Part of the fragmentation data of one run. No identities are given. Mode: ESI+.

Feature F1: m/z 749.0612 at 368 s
STRONG, above 30% of base peak: 749.0657,739.5767,722.5607,721.5594,720.5547,717.5933,184.0725
MEDIUM, 10-30%: 680.4957,185.0754
WEAK, below 10%: 733.5641,732.5399,721.4914,721.4742,597.4918,564.5330,563.5405,556.5076,186.0799

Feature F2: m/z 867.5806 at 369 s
STRONG, above 30% of base peak: 651.5351
MEDIUM, 10-30%: 867.5860,850.5601,809.5883
WEAK, below 10%: 808.5927,590.5621,184.0731

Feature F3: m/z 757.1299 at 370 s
STRONG, above 30% of base peak: 755.5411,754.5363,733.5535,732.5501,184.0730
MEDIUM, 10-30%: 733.5936,722.4679,695.4622,571.4772
WEAK, below 10%: 721.4794,696.4646,598.4780,597.4753,574.4756,549.5002,478.3362,185.0805,146.9851

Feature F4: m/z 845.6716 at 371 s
STRONG, above 30% of base peak: 629.5405
MEDIUM, 10-30%: 828.5641,758.5688,628.5366,627.5317
WEAK, below 10%: 343.3121,342.3088,341.3034,184.0725

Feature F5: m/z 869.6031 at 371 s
STRONG, above 30% of base peak: 653.5498
MEDIUM, 10-30%: 869.5992,852.5721,782.5654
WEAK, below 10%: 811.5891,810.5840,652.5435,184.0743

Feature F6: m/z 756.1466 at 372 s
STRONG, above 30% of base peak: 735.5704,734.5620,733.5519,732.5482,184.0714
MEDIUM, 10-30%: 754.5237,746.5610,697.4661,696.4667
WEAK, below 10%: 754.5521,735.5425,730.5786,573.4882,573.4669,185.0819,185.0694

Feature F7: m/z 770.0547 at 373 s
STRONG, above 30% of base peak: 770.0569,759.5714,758.5648,184.0730
MEDIUM, 10-30%: 754.5397,722.4851,721.4773
WEAK, below 10%: 764.5168,755.5502,733.5615,732.5438,711.4330,695.4700,628.5311,623.5014,598.4858,597.4893,185.0791

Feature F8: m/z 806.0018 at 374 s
STRONG, above 30% of base peak: 786.5917,785.5864,784.5840,747.5703,184.0728
MEDIUM, 10-30%: 781.5579
WEAK, below 10%: 788.5535,783.5716,780.5515,759.5679,747.4875,746.5718,746.5424,732.5696,732.5389,623.4992,597.4774,185.0753

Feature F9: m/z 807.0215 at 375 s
STRONG, above 30% of base peak: 784.5865,748.5760,748.4918,747.4987,623.5029,591.5309,184.0737
MEDIUM, 10-30%: 787.5771,786.5927,748.5214,747.5518,747.4782,624.5038,601.5044,185.0688,146.9845
WEAK, below 10%: 624.5146,617.5540

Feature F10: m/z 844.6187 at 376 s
STRONG, above 30% of base peak: 844.6087,786.5895,628.5377
MEDIUM, 10-30%: 827.5632,785.5896,627.5358
WEAK, below 10%: 827.4802,655.5809,655.5560,342.3100,341.3048,185.0772,184.0725

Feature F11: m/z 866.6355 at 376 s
STRONG, above 30% of base peak: 808.5831
MEDIUM, 10-30%: 681.5724
WEAK, below 10%: 849.5740,680.5704,679.5690,606.5515,605.5504,589.5505,184.0726

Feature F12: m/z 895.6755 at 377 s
STRONG, above 30% of base peak: 808.5831,679.5654
MEDIUM, 10-30%: 878.5872
WEAK, below 10%: 895.6699,837.6075,836.6157,618.5520,617.5546,184.0717

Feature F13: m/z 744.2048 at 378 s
STRONG, above 30% of base peak: 603.5165,602.5179,601.5122,184.0719
MEDIUM, 10-30%: 575.5120,185.0744
WEAK, below 10%: 726.5789,629.5549,600.5032,564.5474,547.4721,316.2881,314.2824,313.2771,313.2653,311.2592,264.2802,262.2626

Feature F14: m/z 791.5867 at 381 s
STRONG, above 30% of base peak: 606.5535
MEDIUM, 10-30%: 650.5234,605.5513
WEAK, below 10%: 649.5204,184.0738

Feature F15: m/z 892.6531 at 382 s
STRONG, above 30% of base peak: 834.5993
MEDIUM, 10-30%: 615.5703
WEAK, below 10%: 875.6007,809.5820,791.5679,707.5886,606.5566,184.0734

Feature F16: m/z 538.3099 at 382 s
STRONG, above 30% of base peak: 339.2891
MEDIUM, 10-30%: 538.3088,520.4955
WEAK, below 10%: 521.5214,520.3040,465.3559,417.0481,283.0429,281.0542,266.2626,265.2708,265.2503,264.2630,263.2538,262.2552,121.0994,102.0557

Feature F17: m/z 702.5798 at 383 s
STRONG, above 30% of base peak: 702.5869,540.5331,522.5220
WEAK, below 10%: 684.5737,561.5079,561.4877,504.5058,302.3015,284.2926,266.2842,256.2636

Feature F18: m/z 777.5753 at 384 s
STRONG, above 30% of base peak: 777.5699,760.5469,719.5771,561.5225
MEDIUM, 10-30%: 520.3024,492.2730,184.0726,102.0559
WEAK, below 10%: 718.5698,636.5435,605.5505,592.5362,494.2857,352.3225,339.2881,324.2909,313.2732,311.2574

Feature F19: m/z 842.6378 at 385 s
STRONG, above 30% of base peak: 784.5846,657.5724
MEDIUM, 10-30%: 656.5701,655.5656,184.0737
WEAK, below 10%: 701.5477

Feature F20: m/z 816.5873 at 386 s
STRONG, above 30% of base peak: 816.5804,631.5640
MEDIUM, 10-30%: 675.5348,184.0732
WEAK, below 10%: 758.5629,756.5501,630.5483,629.5482

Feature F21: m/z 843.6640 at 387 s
STRONG, above 30% of base peak: 785.5862,658.5729
MEDIUM, 10-30%: 702.5551,657.5731,656.5695
WEAK, below 10%: 826.6110,826.5717,784.5806,742.5609,742.5283,701.5550,655.5632,627.5306,587.3781,537.5125,345.1209,305.0929,184.0728

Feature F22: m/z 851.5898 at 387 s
STRONG, above 30% of base peak: 793.5897,734.5610
MEDIUM, 10-30%: 834.5710,736.5735,635.5474,184.0735
WEAK, below 10%: 793.5606,792.6066,792.5557,735.5703,666.5674,652.5314,651.5478,566.2888,524.3594,385.2796,352.3198,102.0552

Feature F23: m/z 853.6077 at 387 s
STRONG, above 30% of base peak: 853.6060,836.5733,637.5542
MEDIUM, 10-30%: 570.3193
WEAK, below 10%: 795.6011,766.5894,766.5557,736.5752,654.5513,653.5505,596.3270,568.3090,415.3201,389.3086,350.3049,324.2915,184.0758,102.0555

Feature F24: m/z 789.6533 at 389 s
STRONG, above 30% of base peak: 731.6027,604.5378
MEDIUM, 10-30%: 605.5474,590.5598,184.0733
WEAK, below 10%: 757.5556,756.5364,746.4764,735.5641,734.5724,733.5583,732.5643,730.4904,648.5149,648.4896,625.5402,603.5317,185.0762

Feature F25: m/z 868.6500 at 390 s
STRONG, above 30% of base peak: 810.5995
MEDIUM, 10-30%: 683.5858
WEAK, below 10%: 682.5818,681.5804,184.0725

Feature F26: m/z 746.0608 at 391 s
STRONG, above 30% of base peak: 184.0733
MEDIUM, 10-30%: 746.0571,735.5755,734.5753,604.5306,185.0766
WEAK, below 10%: 727.5954,698.4916,697.4919,603.5349,603.5096,602.5204,574.5071,573.4943,562.5205,125.0018,86.0976

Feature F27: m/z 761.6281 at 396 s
STRONG, above 30% of base peak: 185.0742,184.0720
MEDIUM, 10-30%: 759.1484,125.0000
WEAK, below 10%: 578.5225,497.3422,496.3379,184.9606,184.8564,86.0981

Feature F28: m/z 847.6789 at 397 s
STRONG, above 30% of base peak: 760.5829
MEDIUM, 10-30%: 631.5624,184.0728
WEAK, below 10%: 847.6836,830.5904

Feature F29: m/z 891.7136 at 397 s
STRONG, above 30% of base peak: 891.7153,760.5827
MEDIUM, 10-30%: 706.5824,184.0735
WEAK, below 10%: 762.5887,761.5860,631.5683

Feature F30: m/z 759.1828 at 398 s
STRONG, above 30% of base peak: 184.0730
MEDIUM, 10-30%: 756.5508,605.5439,185.0767
WEAK, below 10%: 757.5558,756.6258,756.5789,755.6167,755.5682,735.5908,735.5455,734.5840,733.6108,724.4704,698.5120,504.0931,341.0236,124.9964

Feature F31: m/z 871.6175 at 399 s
STRONG, above 30% of base peak: 655.5650
MEDIUM, 10-30%: 871.6127,854.5897

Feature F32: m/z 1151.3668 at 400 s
STRONG, above 30% of base peak: 1151.3535,782.5637,760.5812
MEDIUM, 10-30%: 748.5779
WEAK, below 10%: 808.5803,792.5974,787.6244,787.5779,786.6014,773.5530,763.5891,762.5892,761.5851,733.6182,723.5018,599.4976,478.3329,184.0726

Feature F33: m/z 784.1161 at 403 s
STRONG, above 30% of base peak: 184.0731
MEDIUM, 10-30%: 774.5853,764.5922,763.5977,761.5885,760.5942,760.5665,724.5036
WEAK, below 10%: 763.6250,762.5860,628.5289,627.5188,600.5095,600.4794,506.3571,185.0766,125.0013,86.0915

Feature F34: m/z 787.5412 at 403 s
STRONG, above 30% of base peak: 185.0752,184.0726
MEDIUM, 10-30%: 785.0782
WEAK, below 10%: 523.3589,125.0004,86.0981

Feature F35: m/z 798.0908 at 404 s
STRONG, above 30% of base peak: 798.0834,787.6014,786.5986,184.0729
MEDIUM, 10-30%: 750.5146,749.5095
WEAK, below 10%: 768.5903,768.5466,755.4808,656.5576,627.5431,626.5181,625.5190,604.5443,603.5294,505.3508,504.3340,185.0758

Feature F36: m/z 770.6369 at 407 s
STRONG, above 30% of base peak: 629.5413,184.0738
WEAK, below 10%: 768.1366,628.5372,627.5345

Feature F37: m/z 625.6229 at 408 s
STRONG, above 30% of base peak: 625.6249
MEDIUM, 10-30%: 608.3956,552.3309,538.5231,520.5092,264.2694,88.1135
WEAK, below 10%: 608.4590,502.4843,496.2665,495.2701,440.2170,440.1873,383.1421,282.2832

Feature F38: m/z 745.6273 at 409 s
STRONG, above 30% of base peak: 604.5367
MEDIUM, 10-30%: 603.5352
WEAK, below 10%: 602.6058,339.2903,309.2986,308.2970,266.2568,265.2532,184.0737

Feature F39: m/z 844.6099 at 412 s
STRONG, above 30% of base peak: 844.6105,786.5982
MEDIUM, 10-30%: 703.5645,659.5882,184.0733
WEAK, below 10%: 658.5827,657.5822

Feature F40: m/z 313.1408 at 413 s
STRONG, above 30% of base peak: 313.1389,149.0221,91.0555
MEDIUM, 10-30%: 205.0837
WEAK, below 10%: 296.2330,296.2112,296.1897,254.1517,235.2053,212.1107,127.0857,121.0276,107.0854,105.0692,69.0781

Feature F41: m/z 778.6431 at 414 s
STRONG, above 30% of base peak: 720.5883
MEDIUM, 10-30%: 637.5512,184.0730
WEAK, below 10%: 415.3086,414.3074,413.3049,389.2948,388.2920,366.2667,365.2639,364.2591

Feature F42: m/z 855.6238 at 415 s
STRONG, above 30% of base peak: 797.6238,768.5520,627.5316
MEDIUM, 10-30%: 838.5909,639.5685,570.3170
WEAK, below 10%: 796.6222,655.5640,524.3415,389.3035,352.3210,341.3023,184.0735,102.0566

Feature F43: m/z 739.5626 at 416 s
STRONG, above 30% of base peak: 598.5267,379.2807,378.2767,362.2770,361.2735
MEDIUM, 10-30%: 485.2864
WEAK, below 10%: 721.5349,597.5238,484.2787,452.3139,293.2841,281.3062,203.1770

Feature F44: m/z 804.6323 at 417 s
STRONG, above 30% of base peak: 746.6028
MEDIUM, 10-30%: 184.0730
WEAK, below 10%: 663.5650

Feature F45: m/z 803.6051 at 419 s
STRONG, above 30% of base peak: 745.5899,662.5570,414.3091,413.3051,390.2776
MEDIUM, 10-30%: 391.2776,184.0718
WEAK, below 10%: 785.6002,785.5672,768.5666,746.5973,744.5927,537.3070,443.3128,442.3071,362.2780,361.2766,185.0768

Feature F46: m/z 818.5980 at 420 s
STRONG, above 30% of base peak: 818.5990,633.5814
MEDIUM, 10-30%: 760.5836
WEAK, below 10%: 759.5270,677.5449,184.0723

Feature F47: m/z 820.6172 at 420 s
STRONG, above 30% of base peak: 820.6140
MEDIUM, 10-30%: 762.6014,679.5660,184.0733
WEAK, below 10%: 635.5863

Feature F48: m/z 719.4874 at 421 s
STRONG, above 30% of base peak: 719.4900,578.5229
MEDIUM, 10-30%: 604.5296,184.0731
WEAK, below 10%: 717.2510,702.4979,577.5199,185.0765,59.0638

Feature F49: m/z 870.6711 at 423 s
STRONG, above 30% of base peak: 812.6142
MEDIUM, 10-30%: 685.6055
WEAK, below 10%: 729.5756,684.6033,184.0725

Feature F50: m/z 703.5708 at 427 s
STRONG, above 30% of base peak: 562.5266,365.2642,364.2611,340.2928,339.2888,314.2776,313.2737
MEDIUM, 10-30%: 685.5321,393.2941,391.2799,390.2770,312.2610,311.2583
WEAK, below 10%: 561.5221,463.3021,462.2971,392.2913,280.2709

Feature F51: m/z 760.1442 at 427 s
STRONG, above 30% of base peak: 184.0727
WEAK, below 10%: 619.5599,619.5378,618.5447,185.0762,124.9981,86.0966

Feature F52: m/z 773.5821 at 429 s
STRONG, above 30% of base peak: 632.5602,184.0730
MEDIUM, 10-30%: 631.5566,630.5543,185.0755

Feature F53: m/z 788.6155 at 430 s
STRONG, above 30% of base peak: 788.6093
MEDIUM, 10-30%: 184.0716
WEAK, below 10%: 786.0873,605.5458,524.3678,506.3581,504.3423,185.1674,185.0648,184.9615,184.8565,124.9995,86.0981

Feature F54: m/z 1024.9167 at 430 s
STRONG, above 30% of base peak: 552.5344,534.5208
MEDIUM, 10-30%: 810.5836
WEAK, below 10%: 838.6370,838.6086,790.6155,789.6116,789.5790,788.6433,788.6073,764.6626,728.5549,683.6290,516.5375,516.5103,361.2638,264.2719,185.1622

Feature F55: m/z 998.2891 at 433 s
STRONG, above 30% of base peak: 998.2833
MEDIUM, 10-30%: 445.1193,429.0886,371.1025,355.0706
WEAK, below 10%: 963.2648,963.2261,810.6149,810.5903,788.6096,741.1730,593.1470,519.1423,503.1105,415.0432,341.0189,281.0509,221.0837

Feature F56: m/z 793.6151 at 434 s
STRONG, above 30% of base peak: 652.5353,579.5352,184.0720
MEDIUM, 10-30%: 788.6080,750.5051,735.5740,720.5504,608.5577,606.5498,186.0768,185.0771
WEAK, below 10%: 776.6295,776.6033,776.5307,758.5821,630.5531,605.5470,164.0071

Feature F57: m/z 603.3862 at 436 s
STRONG, above 30% of base peak: 586.3201,88.1150
MEDIUM, 10-30%: 335.1851

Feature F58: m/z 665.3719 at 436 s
STRONG, above 30% of base peak: 665.3765,623.3242,567.2620
MEDIUM, 10-30%: 511.2055,361.0990,215.1441,159.0815
WEAK, below 10%: 550.4896,503.2879,417.1526,353.1812,315.1383,305.0392,297.1289,279.1148,271.2061,259.0745,241.0588

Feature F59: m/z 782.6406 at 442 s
STRONG, above 30% of base peak: 764.6362,641.5771,602.5861,392.3254
MEDIUM, 10-30%: 723.4996,584.5746,393.3287,391.3188,391.2805,390.2774,264.2687
WEAK, below 10%: 640.5715,639.5662,620.5829,599.5009,516.3359,392.2774,184.0721

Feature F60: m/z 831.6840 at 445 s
STRONG, above 30% of base peak: 773.6215
MEDIUM, 10-30%: 771.6030,184.0723
WEAK, below 10%: 813.6766,775.5381,772.6166,690.5861,632.5686,445.3307,444.3227,388.2917,387.2859,185.0764

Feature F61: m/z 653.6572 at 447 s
STRONG, above 30% of base peak: 653.6500
MEDIUM, 10-30%: 548.5331,88.1133
WEAK, below 10%: 636.4071,566.5523,566.5168,554.5391,548.5726,530.5355,518.5384,264.2651,60.0807,60.0701,59.0650

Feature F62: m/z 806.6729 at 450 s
STRONG, above 30% of base peak: 748.6201,665.5838
MEDIUM, 10-30%: 417.3364,184.0730
WEAK, below 10%: 788.5939,705.5598,663.4516,540.3452,416.2916,415.3115,414.3033,391.3199,390.2764,143.1546

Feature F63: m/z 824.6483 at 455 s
STRONG, above 30% of base peak: 824.6470
MEDIUM, 10-30%: 683.5916,184.0733
WEAK, below 10%: 813.6815,776.5955

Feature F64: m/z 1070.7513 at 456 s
STRONG, above 30% of base peak: 663.4532
MEDIUM, 10-30%: 1070.7504,680.4777
WEAK, below 10%: 1036.6228,1012.7399,1010.7042,836.6479,835.6603,814.6786,607.3817,551.3129

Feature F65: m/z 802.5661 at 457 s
STRONG, above 30% of base peak: 802.5722
MEDIUM, 10-30%: 759.5277
WEAK, below 10%: 744.5773,742.4987,661.5927,661.5515,659.5822,640.6197,639.5691,622.6108,605.5453,491.2511,186.0789,185.0754,184.0729,164.0085

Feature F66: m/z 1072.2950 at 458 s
STRONG, above 30% of base peak: 1072.3003
MEDIUM, 10-30%: 371.1007,355.0708
WEAK, below 10%: 1037.2744,799.1913,577.1310,519.1390,503.1111,445.1165,429.0893,415.0391,341.0146,297.0857,295.1044,281.0484,266.9997,223.0590,221.0803

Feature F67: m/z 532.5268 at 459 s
STRONG, above 30% of base peak: 532.5330,515.4127,329.2134,151.0971
MEDIUM, 10-30%: 143.0161
WEAK, below 10%: 431.3925,347.3193,347.2012,333.2954,319.2935,319.2728,161.0247,133.0830,115.0212,89.0611,89.0084,57.0721,55.0211

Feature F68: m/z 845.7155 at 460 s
STRONG, above 30% of base peak: 787.6655
MEDIUM, 10-30%: 184.0731
WEAK, below 10%: 828.6763,785.5108,758.6010,666.6494,660.5984,617.5753

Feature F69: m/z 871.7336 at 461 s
STRONG, above 30% of base peak: 813.6816
MEDIUM, 10-30%: 871.7305,184.0724
WEAK, below 10%: 686.6118

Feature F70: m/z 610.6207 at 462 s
STRONG, above 30% of base peak: 610.6180,575.5004,565.5639,339.2883
MEDIUM, 10-30%: 313.2735,311.2565,310.3131
WEAK, below 10%: 593.5155,592.5689,337.2726,327.3365,309.3291,299.3041,282.2778,281.2960,237.2290,135.1155,59.0618

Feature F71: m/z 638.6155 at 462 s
STRONG, above 30% of base peak: 638.6166,603.5244
MEDIUM, 10-30%: 621.5351,621.3049,565.5684,314.2800
WEAK, below 10%: 620.6066,603.6153,523.4780,509.1892,365.2950,364.2936,363.2859,315.2791,313.2728,290.2524,74.0974,59.0630

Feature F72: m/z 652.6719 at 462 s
STRONG, above 30% of base peak: 652.6683
MEDIUM, 10-30%: 565.5652,88.1136
WEAK, below 10%: 310.3074,282.2800,59.0639

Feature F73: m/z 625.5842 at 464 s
STRONG, above 30% of base peak: 625.5756,590.5212
MEDIUM, 10-30%: 59.0650
WEAK, below 10%: 608.5374,607.6273,607.6116,567.5886,566.5517,445.3755,430.3739,429.3780,353.3104,340.2905,339.2893,328.2943,327.2841,326.2756,325.2771

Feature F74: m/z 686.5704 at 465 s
STRONG, above 30% of base peak: 686.5753
MEDIUM, 10-30%: 669.5485,651.5311,339.2874,313.2738
WEAK, below 10%: 669.5148,415.3130,413.3007,391.2831,387.2803,365.3039,339.2655,321.2532,287.2422,253.1899,241.1898,215.1708,199.1491

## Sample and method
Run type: pooled QC
Dataset: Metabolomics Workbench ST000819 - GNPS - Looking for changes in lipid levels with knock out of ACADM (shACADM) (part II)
